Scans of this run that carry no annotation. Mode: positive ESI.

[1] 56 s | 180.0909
111.9672,0.04|125.0926,0.08|127.0533,0.05|141.9585,0.05|143.1084,0.12
144.0591,0.07|145.0157,0.04|145.0594,0.05|147.0363,0.10|151.0659,0.07
161.9857,0.06|162.1325,0.05|171.0211,0.05|171.0861,1.00|171.2038,0.06
173.0529,0.05|175.8794,0.06|180.0892,0.87

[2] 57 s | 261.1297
85.0255,0.03|97.0297,0.03|107.0844,0.04|125.0974,0.06|143.1049,0.09
144.1125,0.03|149.0604,0.04|155.0334,0.03|160.9475,0.03|170.0659,0.04
171.0860,0.26|173.0471,0.04|180.0903,0.67|199.0640,0.08|217.0736,0.27
218.0403,0.04|235.0903,0.06|261.1289,1.00

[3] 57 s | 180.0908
85.0641,0.03|86.8992,0.03|109.0438,0.05|125.0975,0.16|127.0524,0.03
130.0654,0.03|143.1069,0.06|144.0268,0.04|144.0622,0.08|147.0355,0.05
150.0562,0.04|155.0298,0.07|159.0370,0.05|159.0665,0.04|162.0789,0.07
166.0550,0.06|171.0866,0.79|180.0911,1.00

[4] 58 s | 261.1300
99.0816,0.04|118.0469,0.04|124.0874,0.05|125.0939,0.14|143.1010,0.19
162.0895,0.04|169.0407,0.05|170.0777,0.04|171.0848,0.36|180.0894,0.49
189.0580,0.04|205.0327,0.04|211.0125,0.04|215.0918,0.05|217.0762,0.14
218.0795,0.04|238.9285,0.04|261.1276,1.00

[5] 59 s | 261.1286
116.0584,0.03|125.0936,0.02|143.1061,0.09|144.0653,0.03|171.0860,0.13
180.0915,0.11|183.0957,0.03|186.9987,0.03|188.9819,0.05|192.9901,0.04
198.0001,0.03|215.0240,0.04|217.0793,0.04|225.1390,0.03|236.0891,0.03
242.0964,0.04|243.1208,0.04|261.1281,1.00

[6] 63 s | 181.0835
91.0534,0.06|95.0474,0.06|97.9716,0.05|113.9617,0.07|116.9426,0.05
131.0804,0.06|132.9765,0.06|137.0963,0.10|143.9051,0.10|153.0931,0.06
159.0608,0.06|164.0663,0.06|181.0815,1.00

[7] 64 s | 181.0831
77.0399,0.07|97.9665,0.09|105.0313,0.04|113.9653,0.16|116.9678,0.03
121.1047,0.04|131.9242,0.07|131.9726,0.09|159.9598,0.07|163.0604,0.07
173.0469,0.04|181.0856,1.00

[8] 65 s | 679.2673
255.0543,0.05|273.9485,0.06|337.0593,0.06|337.1055,0.76|365.1345,1.00
366.1391,0.33|391.0814,0.05|465.3563,0.05|478.9883,0.05|481.5848,0.04
487.1001,0.06|489.9938,0.05|494.9681,0.06|535.4188,0.05|537.0435,0.05
561.5262,0.05|594.1028,0.05|597.9899,0.06

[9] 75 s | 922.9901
229.9206,0.13|247.9276,0.22|248.9138,0.10|250.9076,0.13|299.9307,0.13
321.9309,0.33|339.9405,0.13|433.9466,0.11|453.9594,0.12|454.9274,0.21
545.9548,0.26|563.9719,0.15|565.9602,0.34|657.9813,0.14|677.9742,0.77
678.9666,0.10|789.9901,1.00|791.0015,0.17

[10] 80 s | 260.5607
84.0799,0.47|123.0780,0.53|152.0453,0.47|163.0024,0.55|185.1199,0.47
191.0511,0.79|193.9760,1.00|194.0833,0.87|204.9401,0.66|205.0578,0.66
209.0905,0.63|217.0295,0.53|219.0270,0.50|219.0528,0.50|233.0573,0.74
237.1251,0.71|240.0414,0.74|258.9114,0.55

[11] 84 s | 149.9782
104.0079,0.17|105.0331,0.66|106.0368,0.05|107.0242,0.06|126.0412,0.10
135.0538,0.10|135.1029,0.11|136.1054,0.07|140.0292,0.07|149.9761,1.00

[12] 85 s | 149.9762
95.0500,0.07|105.0349,1.00|106.0361,0.19|106.9744,0.10|132.0054,0.16
135.1030,0.07|139.0312,0.11|140.1364,0.07|143.0383,0.08|146.0008,0.12
149.9778,0.90

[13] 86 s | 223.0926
105.0308,0.05|125.0921,0.06|139.1134,0.06|143.9946,0.05|159.9617,0.07
166.0665,0.10|180.1082,0.08|195.0187,0.07|198.1333,0.08|203.9720,0.10
207.1386,0.08|211.0824,0.06|221.1796,0.11|223.0929,1.00

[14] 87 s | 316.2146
105.0327,0.12|149.0588,1.00|150.0629,0.14|216.1230,0.04|316.2104,0.07

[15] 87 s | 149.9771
95.0481,0.09|95.9878,0.09|102.8742,0.12|105.0334,1.00|111.0802,0.10
121.0342,0.10|122.0212,0.12|123.0217,0.09|123.9685,0.07|130.0793,0.15
132.0003,0.08|135.0508,0.11|135.1050,0.35|149.9790,0.55

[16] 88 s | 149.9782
77.0394,0.08|105.0326,0.54|106.0343,0.29|106.9672,0.08|114.0891,0.06
117.0362,0.09|123.0738,0.06|127.0267,0.10|131.9310,0.07|133.0079,0.08
134.1030,0.08|135.0532,0.08|135.0981,0.08|149.9758,1.00

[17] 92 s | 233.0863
77.0398,0.87|89.0412,0.58|106.0230,0.52|131.0572,0.70|171.0074,0.58
178.9910,0.58|188.9569,0.47|192.1124,0.90|196.9820,0.47|197.0124,1.00
197.0515,0.97|203.0555,0.70|208.8764,0.40|209.0640,0.50|215.0000,0.97
219.0482,0.52

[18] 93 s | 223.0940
119.0854,0.05|121.0589,0.05|149.0936,0.07|149.1243,0.08|169.0498,0.05
177.0667,0.07|184.9663,0.06|208.0298,0.10|210.9345,0.12|215.0128,0.05
223.0913,1.00

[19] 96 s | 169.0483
102.9692,0.05|105.0372,0.06|110.0323,0.05|111.0084,0.13|111.0429,0.07
126.0328,0.14|126.9697,0.08|139.9830,0.06|140.9523,0.09|141.0229,0.12
141.0551,0.52|141.0898,0.05|151.0770,0.18|154.0226,0.13|169.0473,1.00

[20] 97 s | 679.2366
313.0481,0.03|324.8987,0.03|335.1919,0.05|337.1070,0.70|338.1121,0.08
339.1158,0.04|340.4058,0.03|365.1369,1.00|366.1425,0.21|391.0784,0.05
405.9850,0.04|407.0579,0.04|436.9645,0.03|477.0975,0.03|532.8304,0.04
550.1281,0.05|560.4361,0.06|597.5348,0.04

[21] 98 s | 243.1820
84.0798,0.22|86.0950,0.44|99.0453,0.24|102.0900,1.00|123.1146,0.17
124.0067,0.22|125.0964,0.18|149.0576,0.19|167.0477,0.23|172.9504,0.23
177.0667,0.23|181.0415,0.22|189.1294,0.24|207.1327,0.35|220.9199,0.19
225.0992,0.20|232.0473,0.18|241.0381,0.23

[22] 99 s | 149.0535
81.0676,0.13|84.9588,0.08|105.0334,1.00|123.0802,0.08|125.0352,0.18
134.0974,0.10

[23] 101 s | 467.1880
149.0592,0.11|195.0231,0.10|210.0535,0.07|251.1461,0.11|264.0916,0.06
268.0791,0.07|285.0625,0.07|285.9916,0.07|291.0794,0.06|305.1281,0.07
323.1073,0.07|347.0448,0.08|365.1723,0.07|371.0830,0.06|377.1711,0.07
423.8344,0.06|452.1361,0.08|467.1910,1.00

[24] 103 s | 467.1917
85.0291,0.05|87.0021,0.06|105.0274,0.07|111.0439,0.08|183.0264,0.05
197.0106,0.06|219.0225,0.07|235.1004,0.05|253.0830,0.07|285.0657,0.06
307.6698,0.08|345.0657,0.05|362.1277,0.06|365.0163,0.08|386.0758,0.08
386.9208,0.06|388.9532,0.05|467.1909,1.00

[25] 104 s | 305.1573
81.0318,0.05|105.0336,0.11|137.0590,0.12|145.0874,0.06|150.0705,0.06
180.9567,0.05|181.0084,0.12|188.0657,0.05|215.0282,0.06|217.0091,0.09
234.9099,0.07|239.0561,0.08|244.9765,0.05|245.0798,0.08|258.0712,0.06
283.0979,0.05|303.1126,0.05|305.1544,1.00

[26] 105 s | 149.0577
105.0337,0.18|107.0489,0.02|137.0447,0.02|149.0596,1.00

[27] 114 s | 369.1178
116.0586,0.05|139.0341,0.05|153.0538,0.04|186.0877,0.05|194.0563,0.03
207.0602,0.04|211.0412,0.05|215.0223,0.06|246.1114,0.06|264.1122,0.03
280.8396,0.03|303.1212,0.04|327.0525,0.05|341.2422,0.05|351.1039,0.05
352.2896,0.07|367.1491,0.10|369.1133,1.00

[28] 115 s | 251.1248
121.0667,0.05|132.0936,0.07|137.0838,0.03|155.0689,0.04|165.0284,0.04
180.9523,0.03|193.1261,0.04|198.0380,0.04|200.1256,0.05|204.0559,0.04
205.8967,0.04|206.1213,0.17|219.0198,0.04|234.0294,0.07|235.0908,0.04
240.0575,0.05|251.1234,1.00

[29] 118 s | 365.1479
105.0340,1.00|164.0758,0.40|167.0699,0.55|172.9522,0.37|207.1013,0.42
231.1101,0.42|239.1558,0.52|241.0706,0.49|243.0953,0.72|248.0973,0.43
263.0481,0.40|264.9095,0.46|284.0836,0.39|299.0357,0.40|334.1087,0.46
347.1676,0.46|362.9882,0.43|363.1747,0.49

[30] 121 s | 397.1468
149.0583,0.08|150.0653,0.07|173.0628,0.06|186.0811,0.06|215.0172,0.11
256.1386,0.08|268.0663,0.14|280.1421,0.06|285.0706,0.08|337.0992,0.11
366.1218,0.05|372.0655,0.06|373.0631,0.07|380.1710,0.08|395.1281,0.08
395.1562,0.08|395.2502,0.06|397.1455,1.00

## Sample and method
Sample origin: Homo sapiens
Instrument: maXis
Material: feces
Data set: Danone fermentation study
